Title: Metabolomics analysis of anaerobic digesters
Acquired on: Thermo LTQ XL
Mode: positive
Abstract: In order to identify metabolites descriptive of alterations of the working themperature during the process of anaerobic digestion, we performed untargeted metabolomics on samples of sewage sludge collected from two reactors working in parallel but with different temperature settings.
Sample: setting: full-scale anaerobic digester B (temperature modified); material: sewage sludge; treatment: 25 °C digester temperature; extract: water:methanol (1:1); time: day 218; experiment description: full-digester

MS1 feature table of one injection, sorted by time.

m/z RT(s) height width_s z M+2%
252.133 178 1.0e4 8 - -
137.049 178 9.0e3 10 - -
252.114 179 7.4e4 27 1 -
253.117 179 9.7e3 26 - -
268.109 180 3.2e4 24 - -
79.989 181 3.5e5 3 - -
69.044 181 1.7e5 7 - -
164.110 182 1.6e5 16 - -
137.058 182 8.6e3 28 - -
252.127 183 1.5e4 15 - -
553.209 185 2.1e4 47 - -
252.130 185 1.3e4 27 - -
69.044 185 2.1e5 5 - -
159.043 185 1.1e5 29 - -
141.065 187 9.2e3 52 - -
164.110 189 1.5e5 21 - -
270.111 189 9.0e3 19 - -
64.015 190 2.1e5 13 - -
252.104 190 8.1e4 12 - -
139.050 190 1.3e4 12 - -
252.115 191 7.1e4 22 - -
388.147 191 1.4e4 35 - -
286.119 193 1.8e4 3 - -
252.123 194 1.7e4 30 - -
74.096 195 8.5e4 11 - -
168.122 195 8.0e3 29 - -
252.115 196 4.3e4 11 - -
151.096 196 1.8e4 49 - -
136.064 197 1.2e4 17 - -
252.122 197 1.2e4 19 - -
193.143 197 8.9e3 53 - -
269.107 198 2.7e5 73 1 -
64.015 198 2.2e5 7 - -
69.044 199 2.8e5 7 1 -
114.091 199 1.5e4 15 - -
283.175 199 8.6e3 21 - -
123.092 200 9.7e3 11 - -
137.058 200 8.4e3 19 - -
118.086 200 8.2e3 18 - -
69.044 201 3.7e5 5 - -
287.117 202 5.4e4 36 - -
168.068 202 7.9e3 36 - -
64.015 203 2.2e5 7 - -
81.988 203 2.4e4 22 - -
273.084 203 8.7e3 36 - -
269.101 204 3.3e4 69 - -
252.099 204 1.3e4 16 - -
137.048 205 1.6e4 5 - -
79.989 206 3.4e5 7 - -
252.104 206 3.5e4 7 - -
60.044 207 2.4e5 10 - -
83.060 207 3.0e4 72 - -
123.091 207 9.9e3 62 - -
358.368 207 8.0e3 21 - -
268.117 208 1.0e4 24 - -
64.015 209 2.3e5 10 - -
137.043 209 2.4e4 7 - -
81.044 210 8.1e3 20 - -
79.989 211 3.8e5 6 1 -
268.110 211 3.9e4 15 - -
286.107 211 9.2e3 25 - -
268.111 213 2.5e4 15 - -
79.989 215 3.8e5 8 - -
137.058 216 8.5e3 15 - -
163.017 217 3.0e4 41 - -
114.091 218 1.3e4 7 - -
64.015 219 2.0e5 13 - -
159.043 219 1.2e5 28 - -
73.039 219 9.9e3 14 - -
79.989 220 3.5e5 8 - -
60.044 220 2.6e5 14 - -
268.099 220 3.0e4 20 - -
252.105 220 2.0e4 5 - -
300.053 220 1.3e4 111 - -
283.026 221 9.5e3 33 - -
79.989 222 3.5e5 8 - -
224.114 223 1.6e4 44 - -
60.044 225 2.2e5 4 - -
164.110 225 1.4e5 25 1 -
81.988 225 1.5e4 25 - -
114.091 225 1.4e4 8 - -
225.054 226 6.4e4 136 - -
263.010 226 1.1e4 35 - -
175.001 227 2.3e4 59 - -
272.100 228 2.3e4 39 - -
231.170 228 1.4e4 36 - -
207.043 228 8.3e3 60 - -
182.949 229 1.1e4 8 - -
79.989 230 3.8e5 9 - -
140.081 230 9.0e3 32 - -
252.103 230 8.8e3 17 - -
114.091 231 1.5e4 7 - -
64.015 233 2.1e5 5 - -
74.096 233 9.5e4 36 - -
199.180 233 1.6e4 51 - -
259.107 233 1.1e4 44 - -
60.044 234 2.7e5 9 - -
111.066 234 1.4e4 16 - -
252.114 236 1.5e4 10 - -
138.042 236 1.4e4 79 - -
81.988 238 1.8e4 8 - -
79.989 240 2.8e5 5 - -
159.043 240 1.2e5 14 - -
79.989 241 3.7e5 9 - -
64.015 241 2.1e5 8 - -
268.110 241 1.5e4 17 - -
81.044 241 8.8e3 19 - -
114.091 242 1.4e4 24 - -
60.044 244 2.4e5 7 - -
252.104 245 7.8e3 11 - -
111.066 247 1.4e4 8 - -
286.107 247 9.4e3 13 - -
69.044 248 3.3e5 12 - -
286.120 248 1.0e4 9 - -
79.989 249 3.8e5 5 - -
64.015 249 2.7e5 7 - -
291.049 249 1.5e4 71 - -
124.086 249 1.2e4 72 - -
126.066 249 7.7e3 8 - -
253.093 252 5.2e4 54 - -
268.099 252 9.4e3 8 - -
159.043 254 1.2e5 13 - -
137.058 254 1.1e4 17 - -
350.326 254 8.1e3 53 - -
59.060 255 1.2e5 11 - -
79.989 256 3.7e5 13 1 -
60.044 256 2.2e5 5 - -
69.044 257 3.4e5 16 - -
89.079 257 1.3e4 9 - -
59.060 258 1.2e5 8 - -
438.380 259 1.0e4 32 - -
377.145 260 2.2e4 50 - -
69.044 261 2.7e5 5 - -
137.051 262 7.7e3 4 - -
60.044 263 2.5e5 6 - -
159.043 264 1.1e5 8 - -
113.071 264 1.1e4 25 - -
64.015 265 2.7e5 6 - -
268.098 265 1.5e4 8 - -
286.107 265 9.6e3 15 - -
59.060 266 1.2e5 7 - -
99.055 266 8.2e3 24 - -
96.921 268 8.8e3 32 - -
244.191 269 1.8e5 5 1 -
226.180 269 6.0e4 4 1 -
286.121 269 8.4e3 27 - -
162.946 270 8.2e3 55 - -
69.044 271 3.0e5 7 - -
60.044 271 2.9e5 8 - -
59.060 271 1.3e5 7 - -
137.065 273 3.2e4 46 - -
344.228 273 1.6e4 80 - -
114.091 273 9.4e3 8 - -
137.058 273 8.3e3 16 - -
164.110 273 1.8e5 27 1 -
83.060 274 2.4e4 45 - -
391.284 275 1.3e4 20 - -
88.077 275 8.1e3 22 - -
69.044 276 3.3e5 4 - -
64.015 276 2.9e5 6 - -
139.050 278 2.4e4 12 - -
69.044 279 3.0e5 4 - -
64.015 279 2.8e5 6 - -
111.066 279 2.0e4 34 - -
404.142 279 8.1e3 25 - -
69.044 281 2.8e5 6 - -
230.175 281 8.5e3 19 - -
164.110 282 1.8e5 8 - -
81.988 282 2.1e4 43 - -
126.066 283 5.7e4 21 - -
69.044 284 3.5e5 7 - -
59.060 284 1.4e5 9 - -
141.065 286 1.2e4 22 - -
100.112 287 1.1e4 33 - -
165.113 287 9.0e3 8 - -
69.044 288 3.3e5 6 - -
60.044 288 3.1e5 16 - -
286.121 288 1.0e4 18 - -
168.068 289 1.3e4 32 - -
286.107 289 1.1e4 21 - -
59.060 290 1.5e5 8 - -
89.079 290 9.5e3 23 - -
112.895 290 7.7e3 13 - -
69.044 291 3.5e5 7 - -
64.015 291 3.4e5 6 1 -
242.080 293 3.9e4 62 - -
83.060 293 2.8e4 34 - -
124.087 293 1.0e4 9 - -
126.066 294 7.8e4 10 - -
165.113 294 1.1e4 9 - -
502.373 294 7.8e3 21 - -
69.044 295 3.2e5 5 - -
130.159 295 1.0e5 152 - -
74.096 296 1.0e5 64 - -
286.120 297 1.3e4 17 - -
113.071 299 1.5e4 16 - -
136.061 300 3.7e5 5 - -
243.117 300 8.2e3 41 - -
136.061 302 3.5e5 12 - -
123.091 302 1.1e4 9 - -
99.055 302 9.4e3 7 - -
64.015 302 3.0e5 12 - -
81.988 302 2.5e4 24 - -
268.097 303 1.7e4 10 - -
113.045 303 9.7e3 37 - -
370.295 304 2.8e4 232 - -
60.044 305 3.0e5 15 - -
118.086 305 1.2e4 13 - -
161.092 306 1.6e4 34 - -
165.113 306 1.2e4 7 - -
126.066 307 1.1e5 29 - -
158.153 307 8.3e3 57 - -
175.107 308 9.2e3 25 - -
60.044 309 2.9e5 3 - -
164.110 309 2.5e5 13 - -
59.060 310 1.7e5 15 - -
114.091 310 1.2e4 9 - -
64.015 312 3.7e5 6 - -
496.420 312 1.1e4 9 - -
60.044 313 3.3e5 9 - -
111.066 313 2.5e4 46 - -
164.110 314 2.7e5 5 1 -
414.321 314 2.0e4 107 - -
399.260 314 1.7e4 43 - -
526.430 314 1.2e4 58 - -
73.039 314 9.8e3 80 - -
288.117 315 1.0e4 29 - -
554.193 316 1.5e4 21 - -
286.106 316 1.3e4 37 - -
372.036 316 1.1e4 15 - -
81.044 316 8.8e3 17 - -
228.195 316 8.4e3 22 - -
227.127 316 8.1e3 21 - -
307.044 316 4.8e4 68 1 -
482.404 316 1.6e4 64 - -
284.099 316 1.3e4 28 - -
59.060 318 2.1e5 8 - -
137.048 318 8.6e3 15 - -
286.120 320 2.1e4 9 - -
165.113 320 1.6e4 22 - -
89.079 320 1.5e4 10 - -
69.043 320 8.6e3 23 - -
64.016 320 7.7e3 4 - -
60.044 321 3.1e5 5 - -
136.061 321 1.2e5 5 - -
242.113 322 6.3e4 59 - -
136.061 326 8.8e4 26 - -
105.042 326 1.0e4 30 - -
112.050 326 9.5e3 13 - -
131.081 327 9.3e3 47 - -
371.298 327 8.4e3 12 - -
69.044 328 3.8e5 4 - -
59.060 328 2.3e5 5 - -
118.086 328 1.6e4 36 - -
166.974 328 1.5e4 20 - -
268.190 328 9.3e3 6 - -
81.045 328 7.7e3 6 - -
69.044 329 3.1e5 4 - -
268.097 329 2.0e4 17 - -
458.347 330 1.2e4 17 - -
394.352 330 1.1e4 22 - -
69.044 331 3.7e5 3 - -
279.159 331 1.1e4 22 - -
300.965 331 7.9e3 8 - -
74.096 332 9.7e4 24 - -
251.069 332 1.6e4 53 - -
99.055 334 1.0e4 6 - -
114.091 335 1.5e4 18 - -
112.050 335 1.2e4 18 - -
468.388 335 7.8e3 66 - -
60.044 336 3.3e5 6 1 -
326.066 336 1.1e4 7 - -
286.105 337 2.1e4 12 - -
113.071 337 1.7e4 6 - -
307.036 337 1.2e4 42 - -
112.895 337 1.2e4 21 - -
105.042 338 1.4e4 21 - -
123.092 339 9.7e3 22 - -
328.321 339 9.1e3 27 - -
289.114 340 9.1e3 10 - -
286.127 340 8.6e3 17 - -
172.152 340 8.4e3 85 - -
368.028 341 4.0e4 76 - -
198.922 341 1.3e4 15 - -
181.028 341 1.2e4 11 - -
266.088 341 1.2e4 29 - -
179.972 341 1.2e4 16 - -
113.045 341 8.7e3 34 - -
165.109 342 1.4e4 20 - -
269.080 343 8.8e4 57 - -
113.071 345 2.8e4 12 - -
388.254 345 2.0e4 25 - -
166.974 345 1.7e4 21 - -
177.032 346 9.2e4 57 1 -
182.948 346 2.1e4 16 - -
263.010 346 9.2e3 35 - -
251.077 347 9.3e3 16 - -
104.992 347 9.1e3 7 - -
269.100 348 9.9e3 3 - -
223.038 348 9.4e3 9 - -
214.988 348 8.3e3 55 - -
114.091 349 2.0e4 92 - -
143.081 349 1.8e4 20 - -
70.048 349 9.1e3 14 - -
408.368 349 8.9e3 21 - -
103.955 349 8.0e3 15 - -
60.044 350 3.2e5 16 - -
269.107 350 1.2e4 19 - -
325.073 351 1.4e4 18 - -
74.096 352 1.1e5 59 - -
129.065 352 2.0e4 59 - -
59.060 352 2.6e5 6 - -
105.042 352 1.3e4 14 - -
455.349 352 1.0e4 16 - -
73.039 352 8.9e3 44 - -
288.110 353 1.3e5 55 - -
286.107 353 2.5e4 42 - -
81.044 353 9.0e3 10 - -
104.992 353 8.6e3 7 - -
325.072 354 1.8e4 6 - -
114.091 354 1.3e4 7 - -
127.086 354 1.1e4 32 - -
124.087 355 8.6e3 15 - -
369.028 355 8.0e3 65 - -
284.098 355 7.9e3 16 - -
286.129 356 1.0e4 17 - -
113.046 356 8.1e3 17 - -
268.097 357 2.4e4 13 - -
286.124 357 1.1e4 4 - -
81.988 358 5.0e4 62 - -
200.902 358 1.8e4 46 - -
99.055 358 1.3e4 6 - -
270.083 358 8.6e3 19 - -
284.222 358 8.3e3 33 - -
145.097 358 8.0e3 11 - -
81.520 358 7.7e3 15 - -
512.415 359 9.0e3 11 - -
144.982 360 1.2e5 60 - -
83.060 360 3.8e4 47 - -
571.220 360 2.0e4 23 - -
391.284 360 1.0e4 27 - -
267.172 360 9.8e3 72 - -
389.062 360 8.9e3 40 - -
287.117 362 2.1e5 55 1 -
104.992 362 2.8e4 7 - -
325.073 362 2.4e4 13 - -
182.948 362 2.2e4 15 - -
406.203 362 1.5e4 6 - -
60.063 362 8.2e3 25 - -
286.106 363 2.4e4 23 - -
268.098 363 2.2e4 24 - -
165.109 363 2.0e4 14 - -
206.025 363 1.1e4 28 - -
286.098 363 1.1e4 25 - -
145.097 363 1.0e4 39 - -
286.122 363 3.2e4 26 - -
370.331 363 1.4e4 24 - -
166.072 363 1.4e4 25 - -
286.126 363 1.1e4 30 - -
105.042 364 1.9e4 19 - -
274.269 364 1.8e4 9 - -
372.347 364 1.1e4 27 - -
286.101 364 9.6e3 12 - -
200.023 364 9.6e3 14 - -
113.071 365 3.3e4 35 - -
140.081 366 1.0e4 7 - -
272.258 366 7.8e3 43 - -
60.044 367 2.8e5 15 - -
83.060 367 3.5e4 6 - -
112.896 367 1.3e4 15 - -
286.130 367 9.2e3 5 - -
168.933 367 8.0e3 6 - -
289.112 368 1.5e4 33 - -
99.055 368 1.2e4 13 - -
96.921 368 1.1e4 5 - -
324.070 369 2.4e5 46 - -
553.209 369 2.9e4 23 - -
302.305 369 2.5e4 70 - -
441.343 369 1.7e4 11 - -
364.091 369 1.6e4 33 - -
114.091 369 1.4e4 7 - -
269.101 369 9.9e3 17 - -
113.047 369 9.5e3 14 - -
307.044 369 8.8e3 7 - -
146.980 370 4.7e4 59 - -
515.243 370 3.5e4 7 1 -
514.207 370 1.2e4 23 - -
230.102 371 8.1e3 34 - -
513.203 372 6.8e4 22 - -
65.019 372 1.1e4 18 - -
82.052 372 7.7e3 8 - -
165.109 373 3.1e4 12 - -
181.028 373 2.3e4 20 - -
120.966 373 1.5e4 23 - -
124.087 373 1.4e4 4 - -
609.176 373 1.0e4 30 - -
123.092 375 1.9e4 8 - -
111.066 375 1.8e4 10 - -
274.281 375 1.4e4 10 - -
330.337 375 9.2e3 47 - -
